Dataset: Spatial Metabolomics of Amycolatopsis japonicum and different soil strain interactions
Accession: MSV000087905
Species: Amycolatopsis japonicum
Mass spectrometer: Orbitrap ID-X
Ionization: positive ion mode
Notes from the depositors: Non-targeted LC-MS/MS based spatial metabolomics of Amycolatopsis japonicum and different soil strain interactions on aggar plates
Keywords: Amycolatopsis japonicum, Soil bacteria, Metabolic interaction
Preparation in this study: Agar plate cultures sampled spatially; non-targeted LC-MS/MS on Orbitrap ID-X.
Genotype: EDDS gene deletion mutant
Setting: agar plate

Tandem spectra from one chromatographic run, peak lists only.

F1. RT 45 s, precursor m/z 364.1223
**Tall (> 50 %)** 90.9764
**Medium (15–50 %)** 91.9798
**Short (≤ 15 %)** 63.9187, 158.9639, 159.9676, 227.9559, 228.0162, 289.2150, 364.1198

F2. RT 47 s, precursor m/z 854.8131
**Tall (> 50 %)** 122.9244, 242.9259
**Medium (15–50 %)** 165.9664, 174.9386, 226.9521, 234.9892, 378.9012, 393.9042, 446.8883
**Short (≤ 15 %)** 106.9505, 124.9220, 158.9639, 219.0148, 367.6876, 409.8720, 430.9128, 493.9484, 504.9336, 520.9091, 572.9227, 588.9022, 782.3047

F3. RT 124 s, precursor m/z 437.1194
**Tall (> 50 %)** 146.0237, 164.0344, 192.0294
**Medium (15–50 %)** 210.0402, 228.0872, 280.0825
**Short (≤ 15 %)** 84.0441, 102.0838, 148.0391, 150.0551, 182.0810, 227.0788, 262.0714, 326.0874, 331.1290, 342.3632, 349.1020, 375.1168, 401.0993

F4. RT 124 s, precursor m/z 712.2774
**Tall (> 50 %)** 138.0571
**Medium (15–50 %)** 168.0682, 419.1738
**Short (≤ 15 %)** 96.0455, 126.0569, 144.0671, 186.0780, 204.0894, 233.0112, 234.7856, 276.1123, 343.4140, 551.9503, 562.0134, 591.0702

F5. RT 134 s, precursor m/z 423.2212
**Tall (> 50 %)** 253.1179, 423.2248
**Medium (15–50 %)** 166.0849, 211.1071, 235.1078, 335.2083
**Short (≤ 15 %)** 116.1396, 130.0512, 165.1008, 166.0714, 327.6781, 336.1906

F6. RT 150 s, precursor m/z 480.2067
**Tall (> 50 %)** 304.1270
**Medium (15–50 %)** 480.2082
**Short (≤ 15 %)** 86.0958, 134.0960, 204.0741, 221.0906, 225.1207, 278.0746, 296.0848, 391.1598, 409.2110

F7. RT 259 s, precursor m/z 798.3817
**Tall (> 50 %)** 397.1838, 512.2478
**Medium (15–50 %)** 269.1250, 286.1515
**Short (≤ 15 %)** 134.0341, 135.9910, 155.0802, 186.0882, 212.1030, 227.1036, 237.7918, 380.1569, 607.5204, 693.5353, 702.9194

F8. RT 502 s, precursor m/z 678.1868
**Tall (> 50 %)** 299.2587, 305.8997, 306.9072
**Medium (15–50 %)** 323.9093, 361.9258, 379.9370
**Short (≤ 15 %)** 83.0857, 95.0850, 183.9265, 267.8839, 289.9065, 319.9149, 349.9613, 537.4949, 586.1367

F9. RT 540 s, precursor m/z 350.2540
**Tall (> 50 %)** 133.1042, 171.1201
**Medium (15–50 %)** 105.0727, 109.0313, 115.0937, 135.0835, 143.0886
**Short (≤ 15 %)** 64.0187, 77.0417, 84.1003, 87.0623, 91.0205, 92.0099, 93.0360, 107.0520, 110.0597, 121.0680, 128.0888, 133.0303, 156.1200, 190.1486, 218.1577

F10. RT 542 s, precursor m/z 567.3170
**Tall (> 50 %)** 265.1777, 267.1935
**Medium (15–50 %)** 192.9770, 321.0979
**Short (≤ 15 %)** 101.1074, 178.9620, 180.9768, 215.0565, 251.0562, 254.0420, 446.1295, 563.2872, 565.2963

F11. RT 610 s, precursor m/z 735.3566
**Tall (> 50 %)** 98.9854, 261.0408, 335.0790
**Medium (15–50 %)** 173.0236
**Short (≤ 15 %)** 83.0867, 85.0294, 89.0604, 95.0863, 109.0298, 127.0405, 145.0514, 153.9958, 155.0117, 163.0625, 243.0284, 383.2854, 401.2962, 498.8592, 577.8890

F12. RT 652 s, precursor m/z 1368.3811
**Tall (> 50 %)** 355.0689, 359.0275
**Medium (15–50 %)** 149.0443, 281.0506, 285.0095, 299.0615, 341.0173, 371.1003, 429.0876
**Short (≤ 15 %)** 167.0549, 221.0842, 223.0630, 225.0426, 227.0224, 239.0946, 268.9776, 283.0304, 324.9863, 344.9752, 415.0338, 445.1182, 503.1005
